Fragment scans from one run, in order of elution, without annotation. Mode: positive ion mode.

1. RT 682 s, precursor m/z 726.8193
99.078 4
117.089 7
175.130 5
226.948 3
381.231 5
391.221 4
409.262 6
410.256 3
424.768 4
433.275 3
438.279 3
439.272 5
439.783 4
447.286 6
463.284 4
468.297 4
475.298 4
496.323 3
497.313 4
504.316 4
505.328 4
547.350 3
563.370 5
621.415 6
677.458 3
679.455 4
689.451 3
726.819 100

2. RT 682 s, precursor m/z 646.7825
99.079 19
115.074 38
117.089 47
158.962 19
175.131 30
186.120 19
351.216 23
380.242 47
389.244 43
409.257 45
409.760 34
438.283 24
445.274 18
447.286 77
467.302 30
468.314 20
503.314 22
505.322 45
525.347 21
525.847 31
563.365 37
564.372 19
619.400 23
621.410 55
632.420 23
643.422 38
643.760 100
644.092 64

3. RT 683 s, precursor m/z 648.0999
99.078 3
115.072 3
117.088 6
157.123 4
175.130 5
186.120 2
233.171 3
313.192 3
331.209 3
342.216 2
380.243 4
389.244 6
409.262 5
409.764 4
438.249 2
438.284 5
438.786 2
447.287 9
467.302 4
495.815 2
496.322 4
505.331 9
506.338 3
554.367 3
563.372 5
621.408 7
646.421 3
648.102 100

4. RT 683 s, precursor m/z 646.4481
117.089 70
175.129 48
186.123 41
313.191 28
331.206 37
371.238 46
380.239 53
380.743 31
389.251 56
409.260 59
409.761 31
437.277 30
438.285 75
445.271 35
447.287 100
467.306 82
467.800 33
496.323 45
503.309 31
505.332 61
525.845 29
563.366 66
564.373 32
621.414 92
622.412 42
643.430 57
643.764 49
644.105 83

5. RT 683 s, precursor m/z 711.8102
99.078 3
117.089 9
133.082 3
157.103 2
157.121 4
165.098 3
175.130 5
191.122 3
233.171 3
347.197 3
380.241 3
388.235 4
389.247 5
409.254 3
409.764 3
417.255 4
438.290 3
447.287 6
463.283 3
489.309 3
505.324 5
533.347 4
593.378 3
620.400 3
622.411 3
679.448 3
695.435 3
711.806 100

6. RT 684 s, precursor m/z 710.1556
99.079 35
117.090 29
157.118 41
165.096 28
175.128 45
233.172 24
313.194 28
402.256 35
419.263 24
424.265 25
433.270 29
446.281 41
447.282 57
460.301 34
475.305 37
505.333 27
563.365 42
579.366 37
593.384 28
607.396 36
662.765 26
679.451 30
695.455 37
706.807 38
707.135 100
707.404 26
707.468 82
707.798 39

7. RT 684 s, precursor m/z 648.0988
87.043 2
117.089 5
175.131 4
186.120 3
233.172 3
313.193 3
331.203 3
342.208 2
351.220 3
371.237 2
380.241 6
389.243 7
409.261 6
409.758 2
438.283 5
438.783 2
447.286 12
448.289 2
467.305 7
496.325 4
503.310 2
505.327 7
506.332 3
554.362 2
563.372 7
621.408 10
622.416 3
648.100 100

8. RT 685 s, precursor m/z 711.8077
117.088 3
158.962 2
186.119 2
347.199 3
380.236 3
388.239 3
389.242 5
405.239 3
433.271 3
438.283 3
446.281 5
446.775 4
447.287 4
460.292 4
463.285 3
467.298 2
475.298 5
477.292 2
504.322 4
511.332 3
562.361 2
621.406 3
622.413 3
663.114 3
679.448 3
695.447 4
709.470 2
711.807 100

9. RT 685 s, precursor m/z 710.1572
115.074 58
117.089 97
157.120 41
175.130 100
233.173 40
389.241 76
405.242 48
409.263 48
409.761 47
431.275 49
438.283 52
446.280 79
447.286 80
453.293 44
467.306 47
475.302 67
505.320 68
533.344 60
563.374 43
564.375 42
579.367 71
621.412 51
637.401 62
679.453 74
695.432 54
706.795 52
707.137 82
707.471 65

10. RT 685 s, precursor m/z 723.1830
115.073 47
117.088 100
133.082 44
157.121 43
175.130 76
186.120 45
352.208 53
380.240 47
409.262 61
410.249 44
410.753 41
439.272 72
447.289 64
467.300 72
468.298 41
496.325 40
497.312 56
505.330 50
554.356 37
563.371 46
584.374 44
621.405 79
623.393 42
679.451 42
681.438 39
720.800 38
721.136 62
721.482 51

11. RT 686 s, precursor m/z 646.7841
115.072 19
117.089 63
157.105 28
175.129 51
233.169 19
313.194 19
371.234 25
380.242 50
380.743 25
389.243 81
409.263 49
409.763 37
438.279 50
438.783 43
447.289 100
448.288 29
467.301 64
467.804 31
496.326 39
496.824 26
505.327 80
506.333 20
525.344 25
525.847 28
563.367 65
564.370 24
621.410 66
622.417 23

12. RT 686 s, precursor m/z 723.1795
99.077 64
115.074 59
117.090 100
133.081 61
175.128 95
177.110 55
351.227 44
389.239 65
409.266 55
409.761 49
438.283 62
439.272 50
446.278 52
447.285 68
449.260 46
467.302 44
468.297 63
497.317 61
505.325 68
526.840 62
563.366 70
584.378 47
621.407 78
623.388 55
679.444 68
720.805 52
721.148 70
721.469 74

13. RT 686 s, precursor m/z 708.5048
115.073 68
117.089 81
175.132 51
233.169 54
351.223 42
359.218 46
371.233 48
389.243 81
409.266 72
417.264 43
419.254 47
438.283 44
446.281 50
447.284 61
475.304 49
475.803 49
477.297 55
489.312 49
504.322 100
518.342 46
554.362 45
562.368 44
563.368 68
579.369 48
621.418 70
679.449 62
695.450 89
706.804 49

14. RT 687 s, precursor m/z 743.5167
99.079 4
117.090 6
157.120 3
175.131 6
186.122 4
351.213 4
380.245 6
380.743 3
389.244 3
409.259 5
409.769 3
438.282 5
438.779 4
447.289 3
467.300 3
467.807 3
496.825 3
505.328 6
563.366 5
621.411 4
679.453 6
726.480 4
737.491 4
738.488 4
740.824 88
741.159 100
741.494 74
741.828 31

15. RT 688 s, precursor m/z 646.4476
99.078 20
115.074 19
117.089 48
157.102 22
175.129 36
186.122 36
233.171 31
313.193 33
331.205 21
380.242 44
380.744 19
389.244 59
409.262 36
409.770 20
438.282 63
438.787 25
447.285 100
448.289 23
467.302 57
467.807 20
496.326 28
496.822 22
505.327 60
506.334 19
554.362 18
563.369 52
621.407 70
622.413 26

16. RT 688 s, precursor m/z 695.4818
87.044 33
90.975 29
99.077 33
117.089 58
158.962 47
190.899 27
226.947 100
366.225 53
380.235 31
389.244 39
395.247 51
424.270 40
438.278 30
447.287 37
448.298 27
453.278 55
477.302 60
482.302 41
505.324 33
563.368 29
593.378 39
621.408 31
651.420 40
679.457 44
692.131 34
692.459 91
692.799 68
693.124 41

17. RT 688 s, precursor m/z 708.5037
87.043 38
99.080 35
117.089 100
157.102 37
157.119 49
175.129 42
233.169 71
380.242 47
388.245 54
389.248 53
405.237 57
409.262 36
438.289 58
446.283 35
447.286 58
463.285 37
467.300 61
475.295 52
475.803 41
496.321 33
504.321 59
505.321 57
521.326 41
563.369 51
621.410 59
637.401 45
679.453 34
695.446 49

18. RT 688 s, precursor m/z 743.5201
117.086 7
175.131 6
186.120 6
215.140 5
233.167 4
380.239 5
389.242 6
438.287 5
438.780 3
447.287 7
467.301 6
496.325 5
505.324 3
525.346 4
563.363 7
612.396 3
621.409 4
641.431 4
679.448 7
726.482 5
737.494 8
740.643 3
740.825 84
741.052 4
741.159 100
741.331 4
741.493 79
741.827 38

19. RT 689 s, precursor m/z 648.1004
117.089 5
157.100 2
175.129 3
186.121 2
233.171 3
313.193 2
331.205 2
351.216 2
371.234 3
380.243 4
380.741 2
389.246 7
409.263 5
409.765 3
438.281 6
438.784 3
447.286 8
448.290 2
467.306 6
467.804 2
496.316 3
505.327 7
525.345 3
563.367 6
621.413 6
622.412 2
645.664 3
648.101 100

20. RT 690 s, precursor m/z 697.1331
87.041 3
99.079 6
115.072 4
117.089 6
157.121 3
158.963 3
175.129 5
226.946 8
351.219 3
361.215 3
389.244 3
409.262 4
419.256 5
424.264 5
447.287 3
453.287 4
467.307 4
477.293 4
482.307 3
496.326 4
505.331 4
525.346 3
593.379 3
621.404 3
622.418 4
651.421 4
679.452 3
697.133 100

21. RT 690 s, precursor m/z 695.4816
87.043 37
99.078 45
115.074 43
117.089 100
157.102 39
158.960 55
226.949 62
361.220 52
389.246 55
395.243 44
409.262 49
409.758 39
419.253 67
424.268 64
438.279 41
447.286 62
453.294 46
467.813 46
477.296 49
482.305 53
482.819 42
505.328 44
535.335 47
563.370 53
651.422 66
679.454 55
692.134 36
692.460 73

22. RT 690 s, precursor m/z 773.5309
87.043 26
115.074 52
116.078 25
117.089 76
158.962 27
175.129 44
186.124 32
201.124 24
216.919 26
226.949 41
233.172 39
352.216 30
381.733 25
405.239 32
461.276 32
468.296 27
535.335 30
563.365 25
579.377 26
621.410 42
711.810 41
726.149 38
726.819 38
739.457 30
767.507 32
770.178 100
770.502 44
770.834 25

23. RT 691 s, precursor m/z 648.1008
117.089 4
175.131 3
186.121 3
233.173 2
313.195 2
351.220 3
371.237 3
380.241 5
389.245 5
390.249 3
409.261 6
438.283 6
438.783 2
447.287 7
448.288 2
467.302 5
496.324 3
505.328 9
506.327 3
525.346 4
563.367 7
564.376 2
621.409 6
622.417 2
645.422 3
645.678 3
645.922 3
648.100 100

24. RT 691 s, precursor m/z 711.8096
99.079 4
117.090 4
133.084 3
157.120 3
186.121 3
359.218 3
371.236 3
380.237 3
388.240 3
389.247 3
409.261 4
417.261 4
417.761 3
438.281 5
446.280 4
447.285 4
467.303 3
475.298 4
496.322 3
504.319 3
505.328 3
525.343 3
533.336 4
563.370 5
621.413 3
679.454 3
695.444 3
711.810 100

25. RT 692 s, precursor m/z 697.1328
99.079 2
117.089 3
157.119 3
158.961 2
175.130 3
186.121 3
361.218 3
389.244 3
395.243 3
409.265 3
419.255 3
424.267 2
447.285 4
453.288 4
460.304 2
477.295 3
482.811 2
496.322 3
505.328 5
511.827 2
535.340 2
563.371 2
593.378 2
621.406 2
648.099 3
651.422 4
679.449 4
697.134 100

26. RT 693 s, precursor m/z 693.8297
115.074 47
117.090 84
157.118 44
158.964 40
175.131 100
186.121 54
361.216 54
366.227 46
389.249 94
395.247 57
409.262 63
419.261 78
424.266 56
438.285 55
438.788 63
447.288 92
453.284 79
467.307 39
477.304 39
482.313 65
496.324 39
505.331 68
563.371 51
593.382 45
621.410 91
651.425 57
679.457 57
691.454 66

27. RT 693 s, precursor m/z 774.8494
87.042 5
99.081 4
117.089 6
133.087 3
157.121 8
158.963 3
179.113 4
233.170 6
243.936 4
331.200 4
389.245 4
402.255 4
409.256 3
425.256 5
433.270 4
447.291 4
460.297 3
461.282 5
467.301 5
490.306 5
505.324 3
540.342 4
621.409 3
679.454 9
715.469 3
726.478 5
767.516 3
774.848 100

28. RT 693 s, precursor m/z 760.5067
87.043 4
90.977 3
115.074 5
117.089 8
151.084 4
157.119 3
175.131 6
191.129 3
226.946 4
234.174 3
375.231 4
409.267 3
433.268 4
447.287 3
453.296 3
463.282 3
467.294 4
491.325 4
526.351 3
533.343 6
621.408 4
679.449 4
695.453 3
711.475 8
711.809 5
753.492 5
757.487 3
760.506 100

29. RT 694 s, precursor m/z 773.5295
99.078 46
115.073 38
117.089 100
157.122 53
175.130 87
186.120 38
226.948 82
233.175 44
313.194 38
402.255 39
409.260 34
433.269 38
447.285 35
467.296 37
505.334 36
525.348 40
541.344 35
541.839 34
570.864 33
667.420 33
679.449 33
711.454 39
723.487 35
726.464 38
737.502 46
770.162 42
770.503 45
770.835 38

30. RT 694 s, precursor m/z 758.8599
87.042 100
90.975 35
115.072 57
117.091 80
157.120 58
175.131 81
177.112 35
216.916 37
226.950 56
233.169 56
319.166 36
380.240 33
389.249 48
409.266 40
424.267 34
447.290 44
519.326 33
533.341 52
555.350 36
562.365 34
621.413 38
711.475 44
715.212 44
737.493 41
755.508 79
755.843 47
756.174 66
756.491 45

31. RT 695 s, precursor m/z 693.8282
99.079 55
117.088 85
157.120 67
175.129 98
233.172 54
361.215 67
366.228 73
380.242 61
389.246 96
395.247 96
409.261 69
419.254 75
424.267 95
438.282 56
447.287 85
453.289 94
467.810 60
477.303 88
482.307 90
505.332 89
511.335 55
535.334 64
563.370 100
607.391 54
621.416 70
648.106 54
651.422 70
679.450 89

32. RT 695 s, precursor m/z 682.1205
117.089 9
158.964 4
175.133 4
226.945 5
243.939 5
273.185 4
373.225 6
375.232 4
389.248 4
402.254 4
409.256 5
431.275 4
433.275 8
438.280 8
438.787 6
447.287 5
460.295 5
489.312 5
491.312 5
496.322 4
505.327 6
549.348 3
563.376 5
621.416 5
678.688 5
678.935 4
679.446 7
682.123 100

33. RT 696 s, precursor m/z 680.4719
117.091 100
158.961 38
175.133 79
186.122 54
226.949 54
375.230 43
389.242 50
402.255 56
402.757 46
409.260 46
429.278 40
433.264 40
438.283 59
447.287 71
467.303 47
491.318 42
547.357 49
563.368 64
607.394 54
621.410 45
665.437 51
677.394 70
677.447 88
677.790 81
678.447 61
678.686 90
678.941 48
680.466 42

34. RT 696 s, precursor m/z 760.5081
87.044 3
99.079 4
115.074 5
117.089 6
133.085 3
157.119 6
158.962 4
175.131 5
177.112 3
186.121 3
319.164 3
380.242 3
402.258 3
403.253 4
438.286 3
446.283 3
453.294 3
460.297 3
467.306 3
489.315 3
490.311 5
496.333 3
525.348 3
563.371 3
577.870 4
711.807 4
737.495 3
760.509 100

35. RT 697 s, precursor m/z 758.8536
81.030 33
87.042 27
99.080 61
117.089 100
157.102 20
157.121 35
175.130 45
186.121 30
226.947 20
313.196 21
389.246 29
403.247 27
409.263 24
410.747 20
433.273 24
438.286 25
447.287 37
563.372 40
606.395 20
621.424 29
667.414 23
679.456 28
737.492 35
753.480 22
755.172 25
755.506 33
755.835 27
756.501 26

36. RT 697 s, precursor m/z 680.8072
99.079 33
115.074 40
117.089 100
158.962 42
179.116 34
186.122 50
233.172 51
313.195 33
375.230 33
389.245 44
402.253 75
409.263 49
431.273 39
433.272 43
438.282 43
447.285 81
460.295 72
489.314 33
505.327 53
518.342 34
547.347 42
563.371 48
621.411 56
665.440 49
677.452 36
677.789 41
678.408 33
678.684 44

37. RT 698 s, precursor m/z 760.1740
87.044 4
99.079 6
117.090 10
133.085 6
151.084 7
157.119 5
175.131 8
226.950 6
233.175 4
381.235 5
389.245 7
409.265 5
439.278 5
447.292 8
461.285 4
467.306 5
490.306 5
490.810 5
505.332 5
519.336 4
519.832 4
548.343 4
563.372 7
621.414 4
679.454 6
680.460 4
737.494 5
760.173 100

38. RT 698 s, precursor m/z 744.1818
99.079 38
115.073 35
117.089 74
157.119 39
175.131 63
186.121 60
233.172 48
380.237 44
389.248 52
395.243 35
409.260 32
429.280 35
438.287 61
447.287 62
467.304 64
482.305 34
496.327 33
497.318 49
505.331 68
525.341 40
555.352 35
563.370 56
679.459 42
696.799 80
739.489 44
740.825 45
741.161 100
741.504 44

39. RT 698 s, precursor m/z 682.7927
117.088 6
158.961 4
175.130 6
179.112 5
197.110 4
226.950 4
344.218 4
375.234 6
380.241 6
389.245 5
402.255 6
409.263 5
431.273 5
431.771 4
433.269 7
438.275 7
447.286 5
460.298 5
460.805 4
489.314 6
491.312 4
505.330 5
549.352 5
563.377 6
607.403 4
621.417 6
679.449 7
682.792 100

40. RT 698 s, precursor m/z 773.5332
99.079 37
115.073 28
117.089 100
133.085 28
151.089 27
175.130 41
177.112 32
226.945 45
233.176 33
313.194 25
347.204 26
403.751 26
425.257 25
454.283 33
454.785 26
467.305 30
467.806 35
490.310 30
496.324 32
505.320 26
512.319 40
512.823 29
537.318 25
563.370 36
621.412 26
679.460 42
711.453 31
769.493 34

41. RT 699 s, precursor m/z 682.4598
117.090 2
157.102 3
175.132 4
226.947 3
313.193 4
371.238 2
375.231 3
380.242 2
402.255 3
409.261 4
431.273 3
433.275 3
438.783 2
447.286 3
460.297 4
467.303 2
489.317 3
489.820 3
491.316 4
505.331 4
525.346 3
549.354 3
563.375 3
607.398 3
621.413 2
665.434 4
679.458 5
682.458 100

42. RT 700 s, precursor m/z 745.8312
115.074 2
133.083 3
157.102 2
157.118 3
175.131 4
186.118 2
380.240 3
381.232 3
389.247 4
405.243 3
409.258 3
417.257 3
438.284 6
439.276 3
447.288 3
453.290 4
467.301 4
467.806 3
468.295 4
468.796 3
496.321 3
505.326 3
526.345 3
679.451 6
696.798 3
737.494 4
739.473 3
745.834 100

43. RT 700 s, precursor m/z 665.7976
90.975 49
115.073 27
117.088 22
157.124 29
158.963 64
175.129 47
186.120 22
226.948 79
233.172 27
380.237 34
389.240 39
409.260 55
409.765 24
438.279 50
438.788 32
447.285 56
448.292 26
467.305 45
496.331 31
505.327 61
525.346 36
563.371 58
583.387 22
621.413 38
662.780 85
663.109 93
663.444 100
663.780 27

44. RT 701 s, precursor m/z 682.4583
117.088 3
175.130 4
373.233 4
375.231 4
380.242 3
389.247 4
402.258 3
409.260 4
431.275 5
433.271 6
438.284 3
447.285 5
460.297 4
460.794 3
467.303 3
467.809 3
489.313 4
491.315 4
496.323 3
518.335 3
547.355 2
549.350 4
563.377 5
607.394 3
621.411 2
665.438 5
679.456 4
682.458 100

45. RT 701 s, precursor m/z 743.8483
99.079 44
117.088 100
158.090 32
175.131 56
380.243 34
381.231 32
389.245 56
391.227 33
409.262 40
410.255 33
438.285 39
438.778 36
439.277 57
447.289 45
467.303 46
467.803 51
497.311 37
505.329 48
525.344 34
526.336 32
533.336 32
563.362 34
621.411 49
679.454 56
737.493 40
739.479 38
740.825 43
741.163 35

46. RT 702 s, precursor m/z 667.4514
87.043 4
117.089 6
158.963 3
175.132 4
186.121 4
226.948 9
233.170 3
273.186 2
313.199 3
331.204 3
380.238 4
389.248 6
409.262 5
409.766 2
429.275 2
438.285 7
445.271 3
447.288 9
467.303 4
467.803 3
496.320 3
505.328 8
525.349 2
563.370 5
564.377 3
621.410 5
648.105 2
667.449 100

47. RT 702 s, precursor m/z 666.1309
90.975 35
99.079 31
115.072 30
117.089 59
158.963 64
175.131 56
186.123 30
226.947 95
233.174 37
331.202 46
371.240 29
380.243 50
389.246 100
409.264 83
438.284 56
438.779 34
447.293 48
448.292 40
467.302 48
496.323 52
496.823 29
505.327 85
525.352 52
563.369 63
621.412 82
662.774 50
663.111 59
663.446 53

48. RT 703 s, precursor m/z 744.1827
81.031 31
87.044 37
99.077 32
117.089 100
133.084 33
175.130 61
233.170 34
373.235 31
380.241 38
381.233 40
389.247 41
410.251 49
438.282 61
439.272 30
447.288 66
467.308 41
467.806 29
468.298 36
496.322 50
505.329 54
507.306 28
555.358 43
563.373 47
621.413 64
679.452 53
737.493 62
739.478 36
741.162 47

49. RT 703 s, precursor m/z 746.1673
99.080 4
117.090 3
175.130 3
186.123 4
371.235 5
380.238 4
381.228 4
389.246 5
409.262 6
410.255 4
410.748 4
439.276 5
447.287 7
449.265 4
467.303 4
467.805 3
468.295 5
496.323 4
497.317 6
505.328 4
526.341 4
555.360 3
555.856 4
621.406 3
679.451 4
680.456 4
737.495 5
746.167 100

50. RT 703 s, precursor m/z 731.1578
99.080 3
117.088 4
158.963 4
175.130 3
226.946 3
359.216 3
373.234 2
380.240 3
405.241 2
409.261 3
419.260 2
431.273 2
438.284 4
446.281 4
447.289 3
463.279 3
475.301 4
504.322 4
505.334 4
518.335 2
563.372 3
679.441 4
682.122 3
682.456 3
682.798 3
695.451 2
711.473 2
731.156 100

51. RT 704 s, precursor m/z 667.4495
90.976 2
117.089 6
158.962 4
175.130 3
226.949 6
233.172 4
331.205 2
371.235 2
380.243 7
380.745 2
389.245 7
409.267 5
409.764 2
438.284 6
438.781 3
447.286 8
467.305 5
467.805 3
496.325 7
505.330 5
506.337 2
525.349 3
554.362 3
563.366 6
564.374 2
621.410 7
622.417 3
667.450 100

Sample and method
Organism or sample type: Rattus norvegicus
Instrument: impact
Preparation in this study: Cecal contents weighed and extracted with added solvent in deep-well plate; C18 reversed-phase UHPLC, Bruker maXis Impact, positive mode LC-MS/MS.
Sample: material: cecal content; method: C18 reversed-phase UHPLC, positive mode, Bruker maXis Impact
Keywords: GNPS, Metabolomics
